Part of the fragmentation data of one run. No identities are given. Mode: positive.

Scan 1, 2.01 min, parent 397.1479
[105.0336,6] [134.0588,6] [182.0910,6] [185.0816,6] [209.0788,32] [235.0970,10] [253.0483,9] [261.0738,7] [267.0518,7] [271.1386,7] [272.0917,7] [337.0973,10] [395.0902,7] [397.1495,100]

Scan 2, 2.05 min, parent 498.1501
[133.0504,12] [153.0544,13] [154.0620,8] [170.0582,9] [185.0806,100] [186.0851,11] [194.0564,8] [197.0793,6] [209.0807,12] [227.0924,11] [268.0711,6] [281.1028,12] [317.1183,15] [498.1501,68]

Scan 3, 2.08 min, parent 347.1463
[153.0543,27] [154.0618,34] [170.0612,10] [183.0806,11] [185.0783,100] [186.0845,13] [193.0642,10] [211.0760,36] [212.0863,9] [251.1037,11] [253.0873,11] [275.1075,13] [311.1274,15] [312.1292,16]

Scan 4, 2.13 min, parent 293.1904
[102.0921,9] [123.1154,23] [124.1299,8] [130.0638,7] [145.0619,8] [160.0374,7] [163.0845,9] [192.0070,7] [193.1375,42] [202.0872,12] [202.1085,18] [203.1124,12] [247.0525,7] [293.1891,100]

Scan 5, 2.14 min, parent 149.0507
[91.0511,12] [105.0349,100] [106.0366,9] [125.0465,22] [134.0936,10] [135.1020,25] [146.0677,12]

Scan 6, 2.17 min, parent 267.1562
[121.0224,12] [138.0252,11] [147.0499,11] [167.1029,8] [179.0367,8] [189.1392,9] [198.1108,9] [223.1126,8] [241.0276,10] [249.1120,11] [250.1387,9] [252.0906,8] [265.1427,10] [267.1545,100]

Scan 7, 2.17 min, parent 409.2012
[167.0512,5] [225.1163,8] [233.0372,6] [241.1375,7] [247.1541,6] [251.1245,6] [272.1260,7] [299.1268,10] [303.2335,6] [335.0577,6] [344.0647,8] [391.1898,28] [392.2034,15] [409.2065,100]

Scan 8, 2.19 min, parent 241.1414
[84.9507,8] [85.0660,8] [95.0889,10] [126.0247,11] [126.0546,13] [127.0758,9] [145.0028,9] [149.0933,8] [156.1431,11] [171.1216,8] [177.1377,8] [207.1358,12] [225.1586,9] [241.1385,100]

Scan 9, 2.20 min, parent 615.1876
[301.0716,15] [337.1043,100] [338.1066,18] [339.1095,3]

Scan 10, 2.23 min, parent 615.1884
[135.1060,4] [193.0078,4] [196.0702,3] [301.0708,24] [302.0735,5] [327.1742,4] [337.1061,100] [338.1058,29] [339.1448,4] [339.1851,4] [350.0323,4] [355.1997,5] [470.1125,4] [511.5676,4]

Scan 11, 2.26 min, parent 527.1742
[167.0302,7] [220.0671,9] [221.0774,6] [241.1388,8] [265.1418,12] [283.0393,6] [283.1482,13] [315.0907,8] [329.0764,7] [336.1109,6] [337.1050,15] [467.1522,8] [470.1393,6] [527.1763,100]

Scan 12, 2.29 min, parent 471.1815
[76.0249,4] [155.0749,4] [173.0712,4] [181.0486,4] [219.0730,4] [233.0760,3] [234.0853,13] [243.0856,7] [266.1930,5] [282.1276,3] [389.1084,3] [440.1598,7] [468.1718,4] [471.1848,100]

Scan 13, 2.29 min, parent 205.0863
[123.0798,52] [135.0457,39] [145.0984,53] [149.0941,38] [153.0368,58] [158.0701,45] [161.0669,100] [165.0017,41] [179.1031,38] [183.0764,59] [183.1383,56] [187.1432,50] [196.0397,50] [201.0095,41]

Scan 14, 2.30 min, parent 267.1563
[86.0662,4] [123.0279,5] [149.1149,6] [151.0751,4] [158.1950,4] [171.0512,4] [178.0917,5] [204.0023,5] [205.0825,7] [219.1023,5] [247.1405,4] [249.1122,34] [254.0859,5] [267.1565,100]

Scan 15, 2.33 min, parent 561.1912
[125.0995,12] [249.1066,11] [254.0781,9] [283.1516,10] [323.0772,10] [324.0356,10] [333.1669,9] [335.1129,13] [337.1028,65] [355.1256,10] [370.1518,13] [399.1428,11] [406.2343,11] [561.1987,100]

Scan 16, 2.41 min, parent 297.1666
[81.0682,10] [102.0912,26] [105.0320,11] [123.1168,19] [134.0938,10] [145.0991,10] [149.0585,16] [211.0374,10] [276.0587,11] [278.1637,11] [284.9124,10] [292.8291,11] [295.1544,12] [297.1690,100]

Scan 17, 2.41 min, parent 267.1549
[116.9896,5] [133.0995,8] [135.1119,5] [141.0686,6] [157.0831,6] [197.0490,5] [203.0949,5] [209.1146,5] [215.0220,9] [225.1143,7] [234.0738,7] [249.1556,5] [251.1267,6] [267.1563,100]

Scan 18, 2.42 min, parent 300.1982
[84.0793,7] [85.0856,7] [102.0898,11] [123.1129,9] [176.0863,6] [193.1377,68] [194.1435,12] [202.1069,25] [216.1239,19] [217.1299,9] [279.0857,7] [281.1802,8] [284.1474,6] [300.1968,100]

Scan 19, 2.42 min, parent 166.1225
[84.9633,12] [95.0479,8] [109.0511,15] [119.0838,8] [120.0445,9] [125.9863,8] [136.0701,7] [142.0656,8] [152.0579,9] [152.9628,9] [153.0625,11] [154.0731,10] [164.1070,19] [166.1206,100]

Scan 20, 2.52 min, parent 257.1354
[128.1078,8] [133.0871,7] [139.1019,7] [143.0911,8] [158.0166,8] [164.0558,7] [192.1586,8] [195.1211,8] [217.1211,8] [221.0829,8] [223.1489,10] [230.0311,7] [240.1179,7] [257.1346,100]

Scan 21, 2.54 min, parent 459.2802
[89.0585,86] [107.0691,8] [131.0693,13] [133.0617,9] [133.0837,88] [134.0874,14] [149.0150,7] [177.1124,51] [193.0578,8] [221.1358,12] [265.1695,13] [371.2284,8] [415.2465,11] [459.2758,100]

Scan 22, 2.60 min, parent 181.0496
[81.0678,10] [121.0637,6] [137.0203,7] [137.0948,6] [138.0329,7] [138.0662,18] [144.0643,10] [148.0028,7] [153.0524,17] [153.0937,7] [159.0346,6] [171.0637,11] [177.9796,6] [181.0476,100]

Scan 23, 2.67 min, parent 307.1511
[84.0795,7] [86.0947,7] [105.0311,7] [124.0497,8] [193.0339,14] [197.0416,10] [203.0590,8] [267.0672,7] [271.0218,7] [289.1378,16] [300.1114,8] [305.0932,14] [305.1460,10] [307.1500,100]

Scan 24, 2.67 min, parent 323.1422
[109.0992,65] [133.0880,71] [139.0776,73] [159.0453,83] [162.0950,67] [163.1443,69] [179.0042,65] [181.0902,67] [182.0820,100] [215.0223,77] [257.1644,67] [263.1508,67] [319.0453,77] [321.1245,94]

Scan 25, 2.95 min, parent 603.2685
[209.0491,3] [227.0585,17] [245.0695,30] [246.0724,3] [263.0794,42] [264.0844,5] [415.1630,100] [416.1678,24] [417.1697,5] [433.1765,4]

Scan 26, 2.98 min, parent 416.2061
[165.0539,38] [173.0606,11] [192.0437,12] [193.0692,8] [205.0823,9] [207.0632,12] [217.0851,7] [251.0930,18] [271.0954,10] [330.1085,7] [357.1329,67] [358.1354,24] [414.2164,16] [416.2082,100]

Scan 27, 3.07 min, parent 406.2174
[87.0465,7] [89.0578,14] [133.0836,8] [178.0264,7] [192.0817,6] [226.9948,6] [233.1143,8] [341.1075,6] [390.0663,7] [391.1723,8] [395.7292,8] [403.7109,12] [404.2035,8] [406.2157,100]

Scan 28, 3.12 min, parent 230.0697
[105.0331,62] [106.0367,5] [149.0589,20] [150.0633,16] [160.9899,7] [163.0275,8] [178.9999,11] [181.0376,5] [197.0129,25] [207.0557,5] [215.0217,46] [216.0251,3] [225.0641,8] [230.0699,100]

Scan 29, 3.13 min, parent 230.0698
[105.0332,57] [106.0370,7] [149.0594,21] [150.0632,11] [160.9910,8] [163.0293,7] [179.0013,16] [181.0371,6] [197.0107,32] [207.0534,5] [215.0225,37] [216.0277,4] [225.0628,6] [230.0703,100]

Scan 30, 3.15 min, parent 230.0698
[105.0327,57] [106.0357,11] [149.0587,22] [150.0625,21] [160.9911,8] [163.0289,10] [179.0006,15] [181.0390,10] [197.0125,26] [207.0540,5] [212.0983,4] [215.0220,44] [225.0614,4] [230.0700,100]

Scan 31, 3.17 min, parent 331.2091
[104.0186,1] [149.0586,25] [150.0607,3] [201.7946,1] [230.0704,7] [243.1509,1] [255.1135,2] [259.1581,2] [261.1838,1] [316.2375,1] [322.1530,2] [329.1145,1] [329.1920,6] [331.2085,100]

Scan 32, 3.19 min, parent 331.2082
[105.0349,5] [134.0768,4] [149.0586,65] [150.0581,4] [176.1108,4] [207.1440,6] [216.0530,4] [230.0679,5] [235.0684,3] [245.0954,3] [265.1109,4] [313.1971,5] [329.1924,17] [331.2077,100]

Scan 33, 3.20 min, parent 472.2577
[133.0836,9] [166.0895,10] [177.1118,6] [210.1177,6] [233.0755,10] [251.1657,6] [261.1054,7] [263.1224,9] [265.1400,12] [298.1719,5] [469.2477,11] [469.7520,8] [470.2393,7] [472.2579,100]

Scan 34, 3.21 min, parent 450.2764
[80.0566,20] [89.0598,97] [107.0725,15] [133.0844,96] [146.0927,29] [155.1002,14] [164.1033,16] [168.1064,13] [177.1114,100] [199.1266,37] [213.0810,15] [221.1389,51] [233.0780,19] [245.1431,15]

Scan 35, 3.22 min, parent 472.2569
[87.0454,8] [89.0570,13] [149.0587,8] [177.1084,8] [232.1308,7] [233.0797,37] [261.1144,13] [263.1187,21] [265.1416,17] [276.1622,9] [453.1931,8] [462.2619,8] [469.7252,8] [472.2606,100]

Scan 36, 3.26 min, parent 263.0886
[105.0305,11] [106.0377,13] [109.0666,10] [112.8757,14] [133.0293,13] [178.0769,13] [194.9467,12] [203.0432,10] [215.0241,12] [227.1492,11] [229.1262,13] [231.0648,24] [261.1859,16] [263.0908,100]

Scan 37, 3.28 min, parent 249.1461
[93.0200,4] [95.0878,5] [99.0797,5] [105.0326,4] [121.0658,6] [122.0595,4] [131.0481,6] [144.0608,4] [167.1093,6] [178.9987,5] [183.1374,5] [220.0875,6] [233.0905,4] [249.1448,100]

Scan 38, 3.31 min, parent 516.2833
[89.0616,8] [133.0851,9] [155.0986,7] [177.1145,8] [188.1027,8] [211.1689,12] [233.0808,13] [277.1080,9] [291.1241,9] [307.1489,12] [504.8528,7] [505.3054,9] [513.2939,9] [516.2864,100]

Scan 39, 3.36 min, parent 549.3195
[89.0594,43] [133.0856,49] [166.0907,14] [177.1100,14] [188.1028,12] [210.1165,14] [232.1290,10] [233.0795,11] [254.1435,7] [276.1559,7] [337.1045,100] [338.1086,24] [339.1107,9] [549.3195,10]

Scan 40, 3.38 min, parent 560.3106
[87.0419,3] [89.0605,8] [133.0849,6] [144.0732,4] [177.1085,6] [188.1027,6] [319.1461,3] [337.1031,3] [549.3217,10] [549.8167,5] [557.2946,8] [557.8284,12] [558.3416,7] [560.3102,100]

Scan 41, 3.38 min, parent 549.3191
[89.0603,12] [133.0869,26] [166.0909,5] [177.1133,4] [188.1036,6] [210.1136,7] [232.1288,9] [233.0782,13] [234.0820,8] [254.1469,4] [337.0663,5] [337.1057,100] [338.1089,24] [549.3225,9]

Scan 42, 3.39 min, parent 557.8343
[89.0609,80] [133.0857,64] [144.0747,31] [149.0960,17] [177.1074,38] [197.0138,17] [221.1360,27] [233.0786,29] [234.0817,16] [266.1123,25] [280.1497,17] [365.1687,18] [370.9373,18] [549.3199,100]

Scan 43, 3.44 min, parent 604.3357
[89.0585,6] [133.0885,3] [144.0751,3] [177.1111,4] [232.1168,3] [289.1049,8] [290.1127,4] [337.1036,4] [349.1602,3] [593.3428,9] [601.3337,6] [601.8559,11] [602.3634,9] [604.3372,100]

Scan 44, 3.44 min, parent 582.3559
[89.0598,77] [133.0876,100] [175.0995,36] [177.1124,63] [199.1254,39] [219.1256,22] [243.1532,25] [265.1410,28] [265.1699,21] [309.1860,25] [337.1028,33] [579.3481,37] [580.3405,19] [580.4036,21]

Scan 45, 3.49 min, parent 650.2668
[161.1367,6] [233.0800,7] [337.1039,100] [338.1045,16] [412.3290,9] [454.3435,4] [463.2471,4] [510.2848,10] [570.3094,20] [571.3132,12] [572.3143,4] [647.2773,4] [648.3652,49] [650.2643,10]

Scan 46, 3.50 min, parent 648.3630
[133.0867,10] [177.1089,5] [188.1043,6] [333.1672,5] [335.1805,6] [337.1037,85] [338.1070,15] [412.3179,6] [510.2942,11] [570.3089,10] [637.8721,7] [645.8864,23] [646.3873,17] [648.3649,100]

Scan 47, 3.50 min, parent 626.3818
[87.0429,21] [89.0614,31] [107.0457,21] [133.0283,19] [133.0853,100] [151.0392,41] [177.1081,27] [199.1198,25] [221.1355,47] [265.1662,24] [309.1911,25] [313.1740,23] [337.1053,17] [623.3368,24]

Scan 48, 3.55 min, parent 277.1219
[157.0007,9] [173.0548,10] [181.0482,11] [191.0844,9] [193.0397,9] [230.0715,16] [233.1017,11] [249.1275,11] [257.1322,9] [259.1162,23] [260.1120,10] [265.0897,11] [265.1083,13] [277.1244,100]

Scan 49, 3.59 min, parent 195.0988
[85.0637,7] [95.0496,6] [127.0933,8] [135.0417,19] [135.0676,7] [136.9305,4] [155.0681,4] [178.0843,6] [182.0871,6] [195.1010,100]

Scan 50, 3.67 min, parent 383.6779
[105.0347,6] [133.0878,11] [149.0560,6] [196.0979,6] [214.0872,6] [240.1335,6] [303.1259,7] [307.0652,6] [335.0326,7] [346.1562,6] [354.6737,6] [374.6742,6] [376.6711,6] [383.6769,100]

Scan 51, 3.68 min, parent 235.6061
[105.0424,11] [105.0664,9] [136.0562,24] [138.1286,10] [139.0373,11] [142.0268,10] [142.1248,28] [147.1148,14] [153.1252,18] [164.0594,9] [188.0894,10] [217.1584,14] [226.9406,9] [234.0823,100]

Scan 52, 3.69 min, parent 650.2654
[121.0653,4] [207.0582,3] [255.2074,5] [333.1712,6] [335.1238,7] [335.1833,34] [336.1855,4] [337.1052,100] [338.1085,13] [394.3033,3] [412.3242,5] [510.2944,8] [570.3096,21] [650.2690,10]

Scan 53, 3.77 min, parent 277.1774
[111.0818,6] [115.0548,11] [133.1013,7] [175.0319,7] [196.0541,8] [197.0429,7] [217.1180,7] [233.0715,7] [236.0463,7] [253.0276,6] [254.0587,9] [255.0503,8] [269.1163,7] [277.1772,100]

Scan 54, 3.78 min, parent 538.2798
[148.0020,56] [197.0172,14] [197.1348,14] [261.1065,22] [359.2357,18] [395.2571,22] [413.2733,14] [484.2574,33] [503.2620,16] [520.2717,23] [535.3265,30] [536.3162,16] [536.7510,13] [538.2844,100]

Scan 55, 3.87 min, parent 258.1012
[105.0340,27] [106.0365,8] [160.9919,4] [163.0754,35] [164.0763,25] [165.0803,3] [179.0002,9] [197.0138,21] [209.0693,6] [215.0220,28] [229.0784,3] [233.0318,5] [240.1262,4] [258.1010,100]

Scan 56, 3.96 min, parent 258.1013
[105.0336,22] [117.0892,6] [160.9905,6] [163.0753,34] [164.0790,20] [179.0006,21] [191.0595,10] [197.0102,35] [197.0818,21] [206.0906,18] [209.0679,8] [215.0213,42] [216.0251,8] [258.1011,100]

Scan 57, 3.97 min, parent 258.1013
[105.0318,22] [160.9889,5] [163.0744,28] [164.0779,26] [179.0029,13] [191.0601,7] [197.0105,26] [197.0819,19] [198.0145,5] [206.0879,16] [209.0692,7] [215.0222,50] [216.0258,7] [258.1017,100]

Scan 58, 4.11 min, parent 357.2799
[81.0583,13] [133.0984,18] [145.1023,22] [163.0742,21] [163.1489,14] [175.1102,16] [215.1847,17] [221.1132,16] [235.1329,21] [236.1181,13] [243.2093,21] [263.2004,13] [355.2858,17] [357.2818,100]

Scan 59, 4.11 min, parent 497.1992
[133.1026,6] [157.1035,4] [175.1166,8] [259.0932,81] [260.0987,13] [261.1091,100] [262.1156,9] [337.1005,5] [377.1599,8] [378.1573,5] [437.1827,7] [438.1907,4] [495.2668,4] [497.2017,69]

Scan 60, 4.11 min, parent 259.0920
[119.0871,1] [155.0714,1] [155.9769,1] [178.9386,1] [182.1099,1] [215.0278,1] [256.1537,1] [259.0934,100]

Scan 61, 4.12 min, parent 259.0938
[137.0585,1] [259.0938,100]

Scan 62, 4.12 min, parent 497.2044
[259.0931,100] [260.0978,22] [261.1099,47] [262.1080,4] [437.1794,3] [497.2006,13]

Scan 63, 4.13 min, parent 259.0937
[259.0345,2] [259.0939,100] [259.2054,1]

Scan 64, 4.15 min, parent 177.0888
[99.0842,10] [134.9792,5] [135.9301,8] [174.0744,7] [177.0866,100]

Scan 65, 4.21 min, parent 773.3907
[81.0334,11] [189.0564,12] [273.1458,13] [283.1729,20] [365.1402,26] [365.2054,11] [367.2046,29] [369.2240,17] [385.2044,13] [413.1974,11] [455.2045,11] [473.2155,100] [474.2202,51] [475.2199,12]

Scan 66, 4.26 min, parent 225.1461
[134.0571,8] [135.1154,8] [139.1115,12] [169.0265,11] [170.0960,9] [184.1000,8] [189.1300,10] [193.1009,7] [202.1036,19] [203.0624,8] [203.1198,10] [207.1294,10] [215.0294,12] [225.1455,100]

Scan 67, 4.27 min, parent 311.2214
[99.0452,17] [99.0800,16] [133.0976,24] [139.1115,33] [155.1030,18] [195.1382,22] [263.2010,17] [273.1925,15] [275.2023,27] [293.2078,100] [294.2134,19] [309.1317,14] [309.1674,28] [309.2039,50]

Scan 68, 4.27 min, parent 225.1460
[95.0849,6] [96.0908,7] [97.1020,7] [101.0652,9] [123.0793,9] [145.1037,9] [168.0591,7] [175.0836,7] [176.0962,9] [184.1010,11] [192.0929,7] [199.0622,7] [207.1401,10] [225.1461,100]

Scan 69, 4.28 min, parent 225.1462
[83.0474,9] [84.0793,10] [97.1056,11] [131.9754,9] [151.1119,10] [153.0970,10] [156.0651,8] [178.0507,13] [184.1002,10] [192.8784,9] [193.0989,10] [203.1072,26] [211.1010,19] [225.1446,100]

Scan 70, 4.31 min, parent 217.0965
[105.0305,18] [160.9863,5] [173.0945,9] [174.9597,7] [193.0798,6] [195.0460,11] [197.0109,6] [199.1717,6] [215.0246,11] [217.0989,100]

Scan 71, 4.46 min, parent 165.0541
[84.9607,4] [96.0426,7] [106.0361,5] [107.0448,7] [121.0267,27] [122.0302,5] [124.0367,4] [140.9930,9] [165.0561,100]

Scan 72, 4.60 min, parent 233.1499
[105.0352,8] [121.0531,5] [124.0635,6] [149.0587,4] [149.1017,4] [171.1294,7] [177.1462,6] [190.0998,5] [217.0259,6] [233.1521,100]

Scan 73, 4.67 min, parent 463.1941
[149.0607,2] [184.1124,2] [222.0991,3] [227.1283,4] [243.0838,4] [251.2068,3] [347.1056,6] [443.2816,3] [447.2672,3] [460.1028,3] [461.1726,3] [461.2571,4] [461.2886,4] [463.1916,100]

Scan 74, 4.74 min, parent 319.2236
[83.0843,9] [127.0728,12] [150.0044,9] [150.0588,9] [181.0310,9] [217.1291,10] [232.1192,9] [263.0795,10] [301.2215,10] [309.2027,10] [317.1180,9] [317.1719,14] [317.2161,9] [319.2267,100]

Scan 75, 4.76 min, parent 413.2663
[111.1137,4] [124.0797,5] [127.1198,4] [153.0864,4] [159.1165,7] [183.1431,4] [232.1203,4] [248.1518,4] [294.1451,4] [306.2547,4] [396.2540,4] [399.3180,4] [411.2705,9] [413.2696,100]

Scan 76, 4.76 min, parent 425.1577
[135.0098,4] [145.0994,4] [152.0050,4] [154.0859,5] [169.0962,5] [200.0873,4] [200.9917,7] [214.1078,5] [406.2333,6] [418.7662,5] [422.8586,5] [423.2311,18] [423.2738,7] [425.1599,100]

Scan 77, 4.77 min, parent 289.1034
[105.0457,7] [106.0834,6] [113.0548,7] [119.0852,9] [147.0689,7] [151.0488,10] [157.1025,6] [171.0995,8] [172.1426,9] [179.1405,8] [209.0585,7] [210.1340,8] [272.2282,7] [289.1047,100]

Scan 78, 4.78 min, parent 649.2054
[139.0758,3] [323.2020,3] [335.0879,24] [335.1828,5] [335.2214,12] [336.0956,5] [337.1055,100] [338.1064,22] [339.1128,6] [339.1779,3] [589.3945,3] [617.1366,3] [646.3688,3] [647.3671,4]

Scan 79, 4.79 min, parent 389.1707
[94.0743,17] [95.0884,18] [109.0664,13] [111.0853,12] [147.1133,15] [291.9969,12] [309.2612,23] [329.1467,13] [337.2458,14] [355.2676,27] [359.1903,11] [371.2330,11] [373.2712,46] [389.1708,100]

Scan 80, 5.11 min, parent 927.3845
[179.0837,4] [247.1452,5] [305.1913,7] [365.2104,4] [627.2769,5] [687.2922,6] [790.9874,4] [807.3405,9] [808.3448,6] [867.3672,21] [868.3663,8] [923.0205,28] [924.0139,14] [927.3837,100]

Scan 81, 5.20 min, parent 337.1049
[109.1000,1] [139.1055,1] [150.0621,1] [151.1080,1] [166.1125,1] [181.1205,1] [211.1322,1] [233.1155,1] [247.1834,1] [260.3089,1] [295.6898,1] [319.1892,1] [335.2172,15] [337.1044,100]

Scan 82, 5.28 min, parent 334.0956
[105.0333,11] [149.0592,100] [150.0631,16] [179.0013,2] [197.0115,3] [215.0235,2] [334.0958,19]

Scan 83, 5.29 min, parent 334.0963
[105.0333,15] [149.0594,100] [150.0632,14] [179.0016,2] [197.0126,3] [215.0233,4] [334.0968,24]

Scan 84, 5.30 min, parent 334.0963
[105.0337,10] [149.0594,100] [150.0630,14] [197.0117,3] [215.0228,5] [334.0962,26]

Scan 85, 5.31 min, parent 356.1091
[105.0328,12] [106.0385,3] [109.0976,3] [133.1013,3] [135.1191,3] [149.0594,100] [163.1499,4] [197.0121,5] [215.0208,4] [215.1833,4] [217.0642,3] [311.0814,5] [339.2729,3] [356.1106,30]

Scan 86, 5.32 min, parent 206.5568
[105.0340,100] [125.0710,8] [150.9839,26] [157.0271,10] [165.1136,44] [176.9938,8] [178.9998,49] [182.9691,10] [195.0475,63] [197.0118,67] [197.1202,12] [198.0146,9] [200.9853,10] [204.0539,45]

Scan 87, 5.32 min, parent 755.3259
[131.0869,5] [149.0575,8] [227.1205,7] [299.2570,20] [300.2582,4] [337.0553,5] [337.1047,47] [338.1132,7] [440.1735,4] [440.2776,25] [441.2103,100] [441.2939,10] [442.2127,18] [753.4485,5]

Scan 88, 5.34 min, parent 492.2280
[105.0342,8] [149.0599,22] [179.0019,3] [197.0136,5] [215.0230,6] [267.0540,2] [285.0642,3] [334.0964,100] [335.0982,14] [335.1668,2] [336.0935,5] [371.0797,5] [389.0913,3] [475.1122,6]

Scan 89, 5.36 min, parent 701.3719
[149.0569,23] [215.0195,17] [227.1229,9] [267.0504,7] [275.0698,9] [337.0988,8] [386.2279,8] [387.2120,9] [389.1924,8] [407.0505,20] [409.0579,13] [539.3260,11] [699.3439,9] [701.3736,100]

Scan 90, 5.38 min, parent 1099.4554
[181.0992,5] [183.1205,5] [195.1136,5] [337.1051,5] [417.2411,5] [477.2499,5] [537.2813,5] [859.3727,5] [919.3946,6] [979.4185,8] [980.4048,5] [1039.4467,15] [1040.4452,9] [1099.4562,100]

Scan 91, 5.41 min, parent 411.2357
[97.1018,6] [130.0859,8] [147.1168,9] [149.0577,12] [153.1301,9] [163.1120,6] [173.1296,6] [277.2187,7] [355.7457,6] [393.2379,6] [401.2112,6] [409.2708,6] [409.3447,7] [411.2383,100]

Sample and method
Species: Homo sapiens
Acquired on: maXis
This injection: material: feces
Study: Danone fermentation study
